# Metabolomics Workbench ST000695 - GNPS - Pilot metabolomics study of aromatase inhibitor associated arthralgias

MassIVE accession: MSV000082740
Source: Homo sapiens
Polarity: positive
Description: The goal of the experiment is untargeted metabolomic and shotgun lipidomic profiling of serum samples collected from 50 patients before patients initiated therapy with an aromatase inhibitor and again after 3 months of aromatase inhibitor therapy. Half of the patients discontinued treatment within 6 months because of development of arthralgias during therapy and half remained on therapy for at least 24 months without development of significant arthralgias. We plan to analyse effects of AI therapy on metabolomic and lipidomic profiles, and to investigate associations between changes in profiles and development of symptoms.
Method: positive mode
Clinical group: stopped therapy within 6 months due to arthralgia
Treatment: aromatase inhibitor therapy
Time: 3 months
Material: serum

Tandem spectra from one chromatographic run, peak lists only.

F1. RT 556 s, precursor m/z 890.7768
mz_array = [232.992, 573.485, 575.488, 575.512, 577.501, 589.490, 590.488, 591.479, 592.498, 593.499, 599.499, 601.513, 602.519, 603.515, 603.534, 837.731, 855.742, 873.719, 890.774];
intensity_array = [7, 17, 6, 11, 5, 5, 4, 5, 6, 8, 11, 21, 3, 3, 8, 5, 82, 4, 100];

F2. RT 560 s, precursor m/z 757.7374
mz_array = [83.090, 100.113, 184.072, 337.240, 337.258, 338.247, 355.247, 389.272, 697.592, 757.738];
intensity_array = [1, 23, 4, 4, 1, 4, 3, 1, 18, 100];

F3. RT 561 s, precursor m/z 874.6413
mz_array = [217.018, 680.618, 874.647];
intensity_array = [40, 92, 100];

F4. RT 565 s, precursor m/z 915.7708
mz_array = [195.036, 253.086, 279.234, 337.283, 578.507, 578.528, 589.493, 591.498, 592.509, 599.497, 599.521, 600.506, 601.514, 602.522, 615.499, 616.500, 617.506, 618.513, 628.542, 721.498, 753.744, 830.571, 853.620, 857.716, 880.734, 880.774, 898.757, 915.782];
intensity_array = [2, 1, 1, 1, 1, 1, 1, 1, 1, 2, 1, 3, 9, 17, 8, 15, 9, 15, 1, 2, 1, 1, 1, 4, 3, 2, 10, 100];

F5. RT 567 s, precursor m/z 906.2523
mz_array = [59.062, 124.999, 184.073, 185.074, 221.083, 281.049, 341.019, 355.069, 400.978, 429.088, 503.101, 577.122, 602.525, 651.151, 823.728, 846.617, 889.266, 903.377, 906.257];
intensity_array = [2, 1, 2, 1, 3, 3, 4, 11, 1, 18, 1, 1, 1, 1, 1, 2, 2, 1, 100];

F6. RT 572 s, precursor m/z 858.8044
mz_array = [184.073, 195.036, 313.275, 547.470, 549.484, 573.480, 575.504, 587.462, 599.502, 793.560, 823.680, 841.689, 858.799];
intensity_array = [4, 5, 4, 100, 100, 6, 31, 5, 5, 5, 5, 44, 21];

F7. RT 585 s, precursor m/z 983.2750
mz_array = [59.065, 184.074, 221.074, 221.085, 282.068, 284.056, 299.058, 343.023, 356.071, 357.061, 401.180, 429.079, 429.097, 430.095, 431.077, 432.098, 503.104, 504.104, 505.107, 506.103, 788.606, 788.694, 897.673, 966.245, 983.268];
intensity_array = [2, 4, 3, 2, 4, 2, 2, 3, 10, 2, 4, 3, 8, 5, 8, 1, 2, 12, 9, 2, 19, 11, 14, 14, 100];

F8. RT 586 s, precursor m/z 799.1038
mz_array = [184.073, 217.018, 411.047, 605.073];
intensity_array = [4, 69, 100, 31];

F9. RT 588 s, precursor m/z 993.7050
mz_array = [116.972, 134.977, 195.036, 993.705];
intensity_array = [9, 4, 90, 100];

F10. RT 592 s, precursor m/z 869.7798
mz_array = [261.221, 548.475, 570.456, 571.469, 572.473, 573.485, 574.488, 576.504, 596.473, 597.485, 598.489, 599.501, 600.503, 834.698, 852.713];
intensity_array = [5, 6, 6, 45, 84, 51, 100, 6, 5, 39, 86, 6, 18, 10, 96];

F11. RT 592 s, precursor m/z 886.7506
mz_array = [573.489, 575.499, 577.514, 613.479, 869.716, 886.746];
intensity_array = [3, 69, 30, 3, 21, 100];

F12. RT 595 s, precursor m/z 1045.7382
mz_array = [116.968, 195.036, 818.694, 851.686, 1045.738];
intensity_array = [5, 99, 4, 5, 100];

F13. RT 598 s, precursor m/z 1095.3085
mz_array = [59.064, 59.077, 184.074, 195.037, 268.213, 294.259, 521.454, 797.640, 824.670, 824.694, 849.692, 850.692, 900.687, 900.722, 901.704, 995.731, 999.773, 999.805, 1029.811, 1029.830, 1029.850, 1036.880, 1059.843, 1095.306];
intensity_array = [7, 2, 1, 13, 2, 1, 3, 4, 3, 6, 1, 1, 6, 21, 9, 3, 3, 3, 6, 2, 12, 2, 4, 100];

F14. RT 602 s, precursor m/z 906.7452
mz_array = [184.074, 203.179, 236.238, 262.253, 287.237, 299.257, 311.237, 547.457, 559.477, 561.484, 584.573, 585.484, 587.502, 597.487, 601.517, 603.527, 605.484, 607.474, 609.487, 611.505, 621.479, 625.503, 626.573, 628.585, 633.547, 635.497, 647.501, 649.514, 824.677, 888.814, 889.730, 889.814, 903.823, 906.747];
intensity_array = [1, 1, 1, 1, 1, 1, 1, 1, 1, 12, 2, 5, 2, 1, 1, 1, 1, 1, 4, 2, 1, 1, 1, 1, 1, 1, 3, 2, 4, 12, 5, 1, 1, 100];

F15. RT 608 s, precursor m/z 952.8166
mz_array = [100.113, 184.074, 598.479, 603.533, 758.568, 863.559, 905.633, 952.816];
intensity_array = [6, 2, 1, 1, 20, 1, 1, 100];

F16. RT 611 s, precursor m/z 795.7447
mz_array = [495.439, 496.443, 521.455, 522.459, 523.471, 524.474, 549.487, 550.490, 551.501, 552.504, 577.517, 578.519];
intensity_array = [27, 44, 52, 100, 25, 51, 37, 81, 7, 19, 10, 30];

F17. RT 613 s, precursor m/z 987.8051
mz_array = [59.063, 195.036, 575.499, 902.723, 927.687, 987.806];
intensity_array = [5, 4, 3, 18, 76, 100];

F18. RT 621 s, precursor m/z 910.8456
mz_array = [262.252, 264.268, 269.227, 287.236, 339.288, 563.501, 587.500, 589.516, 591.529, 601.520, 611.501, 612.605, 613.516, 623.498, 625.516, 628.599, 630.617, 637.518, 651.534, 828.710, 892.841, 893.759];
intensity_array = [7, 7, 5, 7, 6, 22, 6, 100, 17, 8, 25, 15, 16, 17, 21, 6, 18, 8, 7, 10, 97, 37];

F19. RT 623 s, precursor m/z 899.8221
mz_array = [269.227, 287.238, 288.241, 313.274, 339.289, 340.292, 575.502, 576.505, 577.518, 578.521, 599.502, 600.506, 601.518, 602.521, 603.532, 604.537, 625.516, 626.521, 628.535, 864.746, 881.847, 882.760, 896.896];
intensity_array = [5, 8, 4, 6, 9, 5, 14, 25, 59, 100, 41, 79, 32, 64, 15, 28, 20, 45, 7, 8, 8, 70, 5];

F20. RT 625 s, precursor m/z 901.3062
mz_array = [575.498, 577.512, 578.519, 579.523, 596.854, 597.860, 599.504, 600.506, 601.512, 602.519, 603.528, 604.535, 605.534, 626.521, 627.523, 629.542, 883.761, 901.317];
intensity_array = [6, 16, 35, 38, 8, 4, 6, 14, 100, 15, 48, 6, 5, 9, 15, 4, 23, 20];

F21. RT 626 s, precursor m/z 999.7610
mz_array = [143.120, 195.036, 849.761, 879.756, 939.759, 982.668, 999.759];
intensity_array = [5, 100, 4, 6, 5, 9, 85];

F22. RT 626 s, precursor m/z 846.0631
mz_array = [135.123, 252.259, 265.264, 369.350, 546.565, 548.476, 548.575, 549.485, 574.478, 574.599, 589.587, 787.601, 828.815];
intensity_array = [9, 12, 54, 100, 56, 26, 9, 51, 9, 79, 18, 41, 53];

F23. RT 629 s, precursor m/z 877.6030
mz_array = [575.503, 576.505, 577.510, 578.517, 579.525, 580.527, 601.517, 602.521, 603.525, 604.528, 605.537, 606.542, 860.762];
intensity_array = [12, 53, 100, 96, 70, 44, 10, 46, 82, 64, 15, 10, 19];

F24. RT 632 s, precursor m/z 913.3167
mz_array = [264.269, 591.530, 607.854, 608.858, 609.865, 610.870, 611.876, 612.884, 613.889, 614.623, 894.861, 905.759, 913.319];
intensity_array = [2, 3, 2, 24, 30, 25, 16, 10, 4, 2, 9, 2, 100];

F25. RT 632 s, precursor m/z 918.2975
mz_array = [612.885, 613.890, 614.897];
intensity_array = [23, 100, 21];

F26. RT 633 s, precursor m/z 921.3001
mz_array = [612.889, 613.891, 614.896, 615.898, 616.901];
intensity_array = [6, 34, 69, 100, 95];

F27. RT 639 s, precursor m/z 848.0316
mz_array = [137.144, 263.235, 547.488, 547.516, 548.447, 548.479, 548.521, 549.496, 550.479, 550.512, 552.505, 565.483, 566.591, 573.476, 573.494, 573.527, 574.479, 574.512, 574.568, 574.608, 575.483, 575.506, 576.508, 590.534, 601.493, 602.512, 602.563, 719.526, 789.628, 830.770, 830.820, 830.872];
intensity_array = [8, 14, 46, 16, 20, 82, 8, 64, 62, 16, 12, 8, 8, 27, 8, 16, 57, 12, 24, 46, 22, 82, 100, 12, 8, 77, 17, 5, 5, 39, 49, 20];

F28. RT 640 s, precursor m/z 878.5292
mz_array = [576.505, 577.517, 578.521, 579.524, 603.533, 604.536, 605.541];
intensity_array = [5, 45, 100, 63, 21, 66, 47];

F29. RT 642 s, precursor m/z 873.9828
mz_array = [243.212, 252.271, 257.237, 259.245, 263.240, 264.268, 273.249, 369.350, 574.486, 574.511, 574.592, 574.646, 575.488, 575.509, 576.497, 576.519, 591.522, 591.544, 594.610, 599.495, 599.515, 600.498, 600.523, 600.613, 601.526, 601.542, 602.515, 602.540, 602.629, 603.520, 815.690, 855.719, 856.718, 856.768, 856.817, 856.847];
intensity_array = [9, 6, 6, 10, 7, 10, 8, 88, 13, 7, 100, 8, 23, 8, 29, 32, 18, 7, 14, 5, 20, 39, 10, 5, 9, 9, 12, 6, 8, 12, 6, 6, 7, 6, 7, 40];

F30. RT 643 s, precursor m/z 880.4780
mz_array = [265.252, 550.494, 577.510, 577.528, 578.519, 579.523, 580.525, 581.532, 603.531, 604.536, 604.565, 605.535, 606.541, 607.552, 863.761, 877.949];
intensity_array = [4, 6, 7, 7, 60, 98, 100, 36, 9, 15, 5, 63, 57, 15, 10, 4];

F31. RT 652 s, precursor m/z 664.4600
mz_array = [81.070, 195.026, 367.331, 369.339, 369.360, 611.385, 646.442, 647.539, 664.460];
intensity_array = [7, 6, 16, 71, 100, 31, 32, 79, 41];

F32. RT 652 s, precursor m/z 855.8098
mz_array = [551.497, 552.506, 553.507, 554.510, 579.530, 580.535, 581.538, 582.542, 855.806];
intensity_array = [3, 9, 16, 10, 3, 15, 32, 25, 100];

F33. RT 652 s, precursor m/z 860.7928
mz_array = [537.527, 559.498, 561.522, 563.539, 565.541, 575.501, 577.541, 587.544, 589.533, 589.554, 601.514, 603.510, 603.542, 615.587, 843.773, 843.827, 857.735, 857.764, 860.784];
intensity_array = [2, 3, 19, 27, 5, 5, 2, 31, 3, 7, 6, 2, 4, 3, 10, 2, 4, 2, 100];

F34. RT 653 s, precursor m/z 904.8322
mz_array = [577.516, 603.530, 605.545, 607.560, 631.562, 887.801, 904.824];
intensity_array = [28, 80, 100, 12, 31, 8, 71];

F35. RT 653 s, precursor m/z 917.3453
mz_array = [603.528, 605.543, 611.875, 612.883, 613.887, 614.889, 617.545, 898.896, 917.340];
intensity_array = [6, 4, 3, 57, 31, 3, 4, 3, 100];

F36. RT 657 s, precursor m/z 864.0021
mz_array = [562.523, 563.499, 563.535, 564.539, 564.577, 566.514, 576.502, 577.507, 577.543, 578.528, 589.521, 589.556, 590.559, 603.547, 604.526, 846.794];
intensity_array = [6, 13, 45, 100, 10, 6, 9, 16, 6, 40, 7, 34, 100, 4, 8, 18];

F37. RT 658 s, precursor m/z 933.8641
mz_array = [579.530, 603.528, 604.536, 605.536, 631.564, 632.562, 633.578, 633.618, 634.583, 635.589, 636.606, 871.768, 915.890, 933.863];
intensity_array = [2, 8, 18, 1, 2, 5, 11, 1, 24, 1, 2, 6, 1, 100];

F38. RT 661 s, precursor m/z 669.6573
mz_array = [369.351, 370.355];
intensity_array = [69, 100];

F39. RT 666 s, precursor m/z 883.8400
mz_array = [579.532, 580.536, 581.538, 582.542, 594.549, 595.559, 596.562, 607.564, 608.566, 609.571, 610.575, 883.836];
intensity_array = [6, 12, 21, 15, 1, 2, 1, 1, 6, 13, 11, 100];

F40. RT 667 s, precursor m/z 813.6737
mz_array = [184.073, 185.078, 370.358, 753.553, 813.683];
intensity_array = [27, 1, 2, 1, 100];
